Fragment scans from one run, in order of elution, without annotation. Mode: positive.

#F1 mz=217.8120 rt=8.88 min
m/e	Relative
201.0480	100
201.0356	33
199.0836	26
180.0159	19
175.0152	16
174.9534	14
145.0588	19
142.9021	19
141.0129	90
110.9807	15

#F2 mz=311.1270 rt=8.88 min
m/e	Relative
273.0073	64
269.0856	66
253.9864	34
252.8501	35
230.8869	29
230.0656	28
213.8635	100
211.8675	27
176.9347	30
113.9674	27

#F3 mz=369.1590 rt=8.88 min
m/e	Relative
355.0687	99
303.9969	54
300.1046	47
299.8799	52
288.8708	65
283.9042	63
270.8963	52
270.8228	57
266.9966	67
218.8704	100

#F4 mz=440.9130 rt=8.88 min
m/e	Relative
425.3316	42
422.0174	23
402.2128	38
400.1948	25
343.7722	28
314.7843	28
312.1714	100
311.1637	48
297.7985	24
285.7992	38

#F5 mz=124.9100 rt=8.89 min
m/e	Relative
113.9604	100

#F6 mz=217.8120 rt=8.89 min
m/e	Relative
204.0887	42
201.0440	100
180.0268	58
160.9163	39
159.0449	39
158.9216	45
141.0080	70
139.9684	44
131.0937	51
95.9721	57

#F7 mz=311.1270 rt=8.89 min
m/e	Relative
273.0057	56
272.0067	28
254.8929	20
250.9440	20
232.8907	22
230.8864	84
226.9988	41
213.8636	100
209.8691	37
156.8906	22

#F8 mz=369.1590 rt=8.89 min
m/e	Relative
355.0746	100
328.7812	29
328.1545	17
293.0816	18
290.0150	17
286.9814	26
284.1240	18
281.1891	26
266.9951	44
230.8669	23

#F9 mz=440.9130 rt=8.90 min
m/e	Relative
423.1385	47
402.2198	72
358.9894	56
333.7758	46
324.7853	81
321.8583	46
318.7974	55
312.1754	100
311.1626	52
262.9249	61

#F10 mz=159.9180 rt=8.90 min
m/e	Relative
142.9051	63
131.0836	97
121.0729	68
118.0443	100
117.0338	63
114.9656	51
113.9676	52
97.9727	70
97.9649	79
81.9516	69

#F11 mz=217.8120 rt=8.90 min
m/e	Relative
201.0451	100
177.9382	38
177.1588	62
175.9944	32
170.9758	26
159.0226	32
142.0134	24
141.0142	49
133.9289	35
128.9623	38

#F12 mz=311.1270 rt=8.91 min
m/e	Relative
297.7869	33
271.0806	66
269.0840	45
230.8776	27
229.8616	51
227.0865	28
214.8678	33
213.8669	100
209.8750	27
198.0957	39

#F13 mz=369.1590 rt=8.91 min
m/e	Relative
355.0733	97
330.1725	100
285.9843	49
283.1422	47
282.9398	61
270.8106	46
255.9297	49
249.8365	45
238.8729	57
213.8655	48

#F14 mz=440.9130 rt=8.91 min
m/e	Relative
434.7205	51
418.1982	55
403.2130	96
402.1960	55
400.1980	88
353.1590	48
330.7923	55
316.7990	100
312.1688	95
311.1639	77

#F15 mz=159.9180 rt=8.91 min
m/e	Relative
146.0827	100
141.0780	27
134.0946	25
133.1011	79
122.9765	30
120.0272	26
104.9687	30
98.9710	61
97.9661	52
81.9376	42

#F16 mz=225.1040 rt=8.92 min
m/e	Relative
183.9302	16
167.0057	4
142.9606	5
142.9050	8
141.9571	44
137.9632	4
124.8969	6
113.9633	15
98.9729	4
97.9684	100

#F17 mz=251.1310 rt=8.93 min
m/e	Relative
231.9899	55
211.9001	42
210.0152	46
193.0258	31
192.9778	100
190.9331	53
185.9168	29
169.9080	34
168.0181	34
164.8692	32

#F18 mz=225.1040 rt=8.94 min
m/e	Relative
183.9319	14
142.9063	10
141.9964	5
141.9604	35
141.9528	11
138.9698	4
113.9618	10
101.9404	6
98.9699	11
97.9688	100

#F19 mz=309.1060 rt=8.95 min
m/e	Relative
286.8054	48
269.0813	100
254.8668	91
248.9021	48
230.8876	65
227.0779	45
227.0293	45
221.8523	73
164.8743	82
137.9626	44

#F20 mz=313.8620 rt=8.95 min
m/e	Relative
256.8733	57
254.8839	59
234.8663	53
232.8614	81
230.8595	71
228.8781	63
213.8672	100
209.8649	80
186.8672	61
184.8613	61

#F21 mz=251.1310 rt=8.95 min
m/e	Relative
233.1248	56
225.8698	100
210.0165	59
205.0122	77
173.8698	55
173.0197	83
169.9059	54
168.9860	59
137.9640	81
113.9656	51

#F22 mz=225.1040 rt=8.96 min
m/e	Relative
201.0419	5
183.9365	10
183.9257	14
145.9293	6
142.9048	14
141.9587	41
141.9335	6
113.9652	14
98.9706	7
97.9689	100

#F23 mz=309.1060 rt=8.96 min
m/e	Relative
269.0755	100
267.0127	52
254.8696	73
252.1218	39
230.8918	45
229.0254	32
227.0422	58
186.9042	63
178.0822	46
164.8730	45

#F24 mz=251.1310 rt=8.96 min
m/e	Relative
251.1290	50
213.0887	65
211.1494	56
210.9960	84
193.9287	48
192.9769	100
190.9075	56
169.9045	61
143.0890	44
93.9775	48

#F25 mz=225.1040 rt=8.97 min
m/e	Relative
183.9336	20
145.9290	8
142.9084	15
141.9577	35
138.9695	7
137.9655	5
113.9620	13
100.9310	8
98.9709	5
97.9685	100

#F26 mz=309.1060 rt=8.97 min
m/e	Relative
267.1016	44
255.8676	58
254.8698	100
230.8902	57
230.8616	39
228.8975	32
224.8759	38
221.8585	27
209.8723	27
151.0390	27

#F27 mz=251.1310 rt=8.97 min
m/e	Relative
249.0420	26
225.8582	43
211.0007	36
210.9830	35
195.1146	38
190.0490	37
169.9049	34
167.9181	37
143.0861	26
137.9614	100

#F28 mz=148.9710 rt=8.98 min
m/e	Relative
135.8492	55
135.0718	57
131.0089	39
127.9694	35
121.0317	100
111.9691	75
52.0576	39
51.9672	35

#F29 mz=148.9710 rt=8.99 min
m/e	Relative
136.0586	24
134.0611	21
130.0082	32
121.0512	20
121.0333	86
121.0249	21
111.9712	100
102.0155	48
93.0361	99
67.0518	39

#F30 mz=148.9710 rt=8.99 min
m/e	Relative
130.0105	54
121.0296	100
111.9688	66
93.0440	16
93.0283	28
86.0181	28
78.9968	20
72.9323	26
70.9478	24
70.9404	32

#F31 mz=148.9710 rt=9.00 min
m/e	Relative
135.0401	22
134.0612	45
130.9719	35
130.0058	100
123.0834	17
121.0279	94
111.9696	22
96.9573	18
70.9367	28
66.0469	18

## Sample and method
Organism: Lecanicillium psalliotae
Acquired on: Xevo TQ MS
Strain: H35
Medium: coffee
Title: L psaliote H35 pure compared on three substrates
